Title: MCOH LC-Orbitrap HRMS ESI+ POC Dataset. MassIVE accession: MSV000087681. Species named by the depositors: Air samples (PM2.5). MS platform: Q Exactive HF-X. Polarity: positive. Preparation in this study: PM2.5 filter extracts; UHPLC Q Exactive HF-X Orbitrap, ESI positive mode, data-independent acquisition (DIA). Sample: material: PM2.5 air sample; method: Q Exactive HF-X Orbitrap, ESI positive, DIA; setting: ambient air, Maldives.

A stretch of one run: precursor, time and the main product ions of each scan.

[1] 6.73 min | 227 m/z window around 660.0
**TOP, > 70 %** 100.116,182.154,599.402
**HIGH, 30–70 %** 111.044,249.158,600.405,621.384
**MID, 10–30 %** 55.055,59.061,83.057,83.093,100.079,128.071,183.158,210.149,213.160,227.176,622.387

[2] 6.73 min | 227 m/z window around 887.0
**TOP, > 70 %** 112.896,164.921
**HIGH, 30–70 %** 96.925,114.893,180.895
**MID, 10–30 %** 75.047,85.035,91.063,95.054,109.065,111.044,139.915,142.939,145.050,164.930,167.056,227.176,249.158

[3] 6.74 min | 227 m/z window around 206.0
**TOP, > 70 %** 100.116
**MID, 10–30 %** 55.055,59.061
**LOW, ≤ 10 %** 53.039,65.039,80.054,83.093,95.054,101.118

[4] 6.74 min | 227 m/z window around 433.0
**TOP, > 70 %** 55.055,100.116,227.176
**HIGH, 30–70 %** 59.061,249.158
**MID, 10–30 %** 79.059,83.057,83.093,89.066,91.060,95.054,111.044,133.086,135.055,182.154,210.149,228.179,395.216

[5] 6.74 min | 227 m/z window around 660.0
**TOP, > 70 %** 100.116,182.154,599.402
**HIGH, 30–70 %** 249.158,600.405,621.384
**MID, 10–30 %** 55.055,59.061,83.093,100.079,111.044,128.071,183.158,210.149,213.160,227.176,622.387
**LOW, ≤ 10 %** 83.057

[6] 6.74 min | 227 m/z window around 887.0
**TOP, > 70 %** 112.896,164.921
**HIGH, 30–70 %** 85.035,96.925,114.893,180.895
**MID, 10–30 %** 73.047,91.063,111.044,115.039,126.055,138.055,139.915,145.050,164.930,196.869,227.176,249.158

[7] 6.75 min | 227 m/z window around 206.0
**TOP, > 70 %** 100.116
**MID, 10–30 %** 55.055,59.061
**LOW, ≤ 10 %** 53.039,65.039,79.059,80.054,83.093,91.060,95.054,101.118

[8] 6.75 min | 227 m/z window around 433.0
**TOP, > 70 %** 55.055,100.116,227.176
**HIGH, 30–70 %** 59.061,249.158
**MID, 10–30 %** 79.059,83.093,89.066,91.060,95.054,111.044,133.086,135.055,138.055,182.154,210.149,213.160,395.215

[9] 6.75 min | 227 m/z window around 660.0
**TOP, > 70 %** 100.116,182.154,599.402
**HIGH, 30–70 %** 249.158,600.405,621.384
**MID, 10–30 %** 55.055,59.061,83.057,83.093,100.079,111.044,128.071,210.149,227.176,622.387
**LOW, ≤ 10 %** 213.160,581.392

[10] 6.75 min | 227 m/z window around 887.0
**TOP, > 70 %** 112.896,164.921
**HIGH, 30–70 %** 85.035,96.925,114.893,180.895
**MID, 10–30 %** 75.046,91.063,97.032,111.044,115.039,139.915,142.939,164.930,167.056,196.868,227.176,249.158

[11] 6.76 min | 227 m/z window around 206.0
**TOP, > 70 %** 100.116
**MID, 10–30 %** 55.055,59.061
**LOW, ≤ 10 %** 53.039,65.039,80.054,83.093,91.059,95.054,101.118,138.092

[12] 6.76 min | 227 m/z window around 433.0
**TOP, > 70 %** 55.055,100.116,227.176
**HIGH, 30–70 %** 59.061,249.158
**MID, 10–30 %** 79.059,82.073,83.057,83.093,89.066,91.060,95.054,111.044,133.086,135.055,138.055,210.149,395.216
